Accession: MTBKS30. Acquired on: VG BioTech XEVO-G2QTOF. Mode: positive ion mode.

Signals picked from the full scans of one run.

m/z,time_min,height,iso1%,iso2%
113.017,7.50,1.7e2,-,-
450.234,7.50,1.6e2,-,-
153.125,7.50,1.8e2,-,-
131.534,7.50,1.4e2,-,-
153.129,7.51,2.3e2,-,-
90.508,7.51,2.4e2,-,-
197.155,7.51,1.5e2,-,-
295.226,7.51,1.3e2,-,-
251.200,7.52,1.9e2,-,-
199.164,7.52,1.2e2,-,-
186.958,7.52,1.7e2,-,-
269.215,7.52,1.3e2,-,-
177.058,7.53,4.0e2,-,-
188.958,7.53,1.8e2,-,-
156.992,7.53,1.4e2,-,-
130.005,7.53,2.0e2,-,-
128.949,7.54,1.7e2,-,-
143.040,7.54,2.4e2,-,-
223.991,7.54,1.2e2,-,-
130.009,7.54,2.5e2,-,-
171.995,7.54,1.3e2,-,-
293.206,7.55,1.8e2,-,-
94.045,7.55,1.4e2,-,-
113.018,7.56,2.6e2,-,-
141.981,7.56,1.8e2,-,-
225.184,7.56,1.3e2,-,-
153.126,7.56,1.7e2,-,-
195.994,7.56,1.5e2,-,-
188.954,7.56,1.2e2,-,-
102.035,7.57,1.9e2,-,-
449.114,7.57,1.4e2,-,-
165.982,7.57,2.2e2,-,-
113.016,7.57,2.1e2,-,-
195.992,7.57,1.8e2,-,-
128.953,7.57,1.5e2,-,-
140.997,7.58,2.1e2,-,-
167.140,7.58,1.4e2,-,-
169.975,7.58,1.3e2,-,-
181.158,7.58,1.3e2,-,-
131.531,7.58,1.2e2,-,-
295.225,7.58,1.3e2,-,-
149.020,7.58,1.3e2,-,-
149.933,7.59,1.5e2,-,-
190.962,7.59,1.5e2,-,-
153.128,7.60,2.2e2,-,-
223.988,7.60,2.0e2,-,-
281.250,7.60,1.3e2,-,-
269.208,7.60,2.3e2,-,-
182.963,7.60,1.8e2,-,-
111.518,7.60,1.7e2,-,-
149.928,7.60,1.7e2,-,-
213.184,7.60,1.4e2,-,-
171.137,7.61,1.4e2,-,-
131.534,7.61,1.3e2,-,-
139.985,7.61,1.5e2,-,-
171.141,7.61,1.4e2,-,-
111.521,7.62,3.3e2,-,-
143.038,7.62,1.4e2,-,-
128.949,7.62,1.5e2,-,-
171.149,7.62,1.4e2,-,-
147.933,7.62,1.1e2,-,-
293.209,7.63,1.5e2,-,-
141.980,7.63,1.4e2,-,-
251.204,7.63,1.4e2,-,-
147.930,7.66,1.8e2,-,-
295.223,7.66,1.4e2,-,-
182.960,7.66,1.4e2,-,-
199.175,7.66,2.3e2,-,-
163.039,7.66,2.6e2,-,-
242.283,7.66,1.3e2,-,-
169.978,7.67,2.5e2,-,-
355.109,7.67,1.2e2,-,-
112.520,7.67,1.4e2,-,-
158.001,7.68,2.8e2,-,-
465.231,7.68,1.8e2,-,-
195.991,7.68,1.4e2,-,-
197.152,7.68,1.2e2,-,-
110.019,7.68,3.8e2,-,-
530.316,7.69,2.8e2,-,-
293.211,7.69,1.4e2,-,-
507.238,7.70,2.0e2,-,-
556.261,7.70,1.8e2,-,-
139.989,7.70,2.9e2,-,-
530.304,7.70,2.8e2,-,-
305.081,7.70,2.2e2,-,-
186.978,7.70,1.3e2,-,-
328.630,7.70,1.3e2,-,-
594.193,7.70,1.1e2,-,-
1038.426,7.72,4.1e2,-,-
323.588,7.72,1.3e2,-,-
225.186,7.72,1.1e2,-,-
308.114,7.73,4.0e2,-,-
553.220,7.73,3.4e2,-,-
316.099,7.73,3.3e2,38,-
1060.337,7.73,3.1e2,-,-
305.575,7.73,3.1e2,-,-
345.602,7.73,2.5e2,71,-
455.281,7.73,2.5e2,-,-
529.221,7.73,2.3e2,-,-
580.185,7.73,2.1e2,-,-
1039.405,7.73,2.0e2,-,-
595.274,7.73,1.8e2,-,-
306.070,7.73,1.7e2,-,-
346.606,7.73,1.6e2,-,-
523.194,7.75,1.7e2,-,-
560.173,7.75,1.5e2,-,-
309.113,7.75,1.5e2,-,-
324.086,7.76,3.4e2,32,-
305.073,7.76,3.2e2,-,-
195.993,7.77,1.7e2,-,-
651.146,7.77,1.6e2,-,-
186.980,7.80,1.7e2,-,-
269.209,7.81,2.1e2,-,-
149.928,7.81,1.7e2,-,-
110.019,7.82,1.8e2,-,-
156.991,7.82,1.3e2,-,-
140.995,7.82,1.1e2,-,-
253.216,7.83,1.3e2,-,-
142.126,7.83,1.2e2,-,-
199.170,7.83,3.1e2,-,-
213.185,7.83,1.9e2,-,-
157.998,7.83,1.6e2,-,-
227.201,7.83,1.3e2,-,-
211.172,7.83,1.1e2,-,-
295.233,7.84,1.2e2,-,-
223.989,7.85,1.6e2,-,-
91.505,7.85,1.5e2,-,-
297.241,7.85,1.2e2,-,-
158.006,7.86,3.1e2,-,-
318.300,7.86,1.8e2,-,-
147.932,7.86,1.5e2,-,-
160.099,7.86,1.1e2,-,-
190.954,7.86,2.1e2,-,-
181.156,7.86,2.0e2,-,-
512.200,7.88,3.0e2,-,-
186.983,7.88,2.0e2,-,-
163.042,7.88,2.8e2,-,-
158.963,7.88,2.8e2,-,-
449.109,7.88,1.3e2,-,-
112.520,7.88,2.3e2,-,-
181.158,7.88,1.3e2,-,-
163.036,7.89,3.2e2,-,-
112.518,7.89,3.0e2,-,-
186.979,7.89,2.7e2,-,-
149.930,7.89,2.0e2,-,-
102.034,7.89,1.3e2,-,-
158.002,7.89,3.7e2,-,-
156.988,7.89,1.9e2,-,-
195.136,7.89,1.3e2,-,-
90.507,7.90,3.6e2,-,-
130.050,7.90,1.9e2,-,-
171.149,7.90,1.7e2,-,-
223.990,7.90,1.8e2,-,-
140.991,7.90,1.7e2,-,-
297.248,7.90,1.2e2,-,-
251.202,7.91,1.6e2,-,-
90.503,7.91,2.9e2,-,-
110.020,7.91,2.7e2,-,-
186.957,7.91,1.4e2,-,-
188.953,7.91,1.3e2,-,-
279.224,7.92,1.5e2,-,-
132.529,7.92,1.2e2,-,-
113.016,7.92,3.2e2,-,-
131.534,7.92,2.1e2,-,-
169.981,7.92,1.8e2,-,-
156.986,7.92,1.7e2,-,-
449.105,7.92,1.4e2,-,-
512.206,7.92,1.1e2,-,-
147.926,7.93,1.4e2,-,-
295.227,7.93,2.2e2,-,-
182.962,7.93,1.8e2,-,-
128.951,7.93,1.2e2,-,-
156.992,7.93,1.7e2,-,-
199.165,7.93,1.4e2,-,-
185.154,7.93,1.3e2,-,-
281.249,7.96,2.6e2,-,-
91.503,7.96,2.2e2,-,-
130.009,7.96,2.1e2,-,-
94.045,7.96,1.9e2,-,-
251.197,7.96,1.7e2,-,-
153.130,7.96,1.4e2,-,-
130.966,7.96,1.3e2,-,-
225.183,7.96,1.2e2,-,-
190.958,7.96,2.1e2,-,-
163.039,7.97,2.7e2,-,-
157.999,7.97,2.7e2,-,-
169.975,7.97,1.9e2,-,-
149.929,7.97,1.6e2,-,-
269.208,7.97,1.6e2,-,-
188.961,7.98,1.2e2,-,-
163.043,7.99,2.3e2,-,-
111.517,7.99,1.4e2,-,-
158.002,7.99,4.0e2,-,-
281.246,7.99,2.2e2,-,-
142.123,8.00,1.3e2,-,-
295.222,8.00,1.3e2,-,-
223.987,8.00,2.1e2,-,-
213.186,8.00,1.7e2,-,-
449.108,8.00,1.4e2,-,-
197.155,8.00,1.3e2,-,-
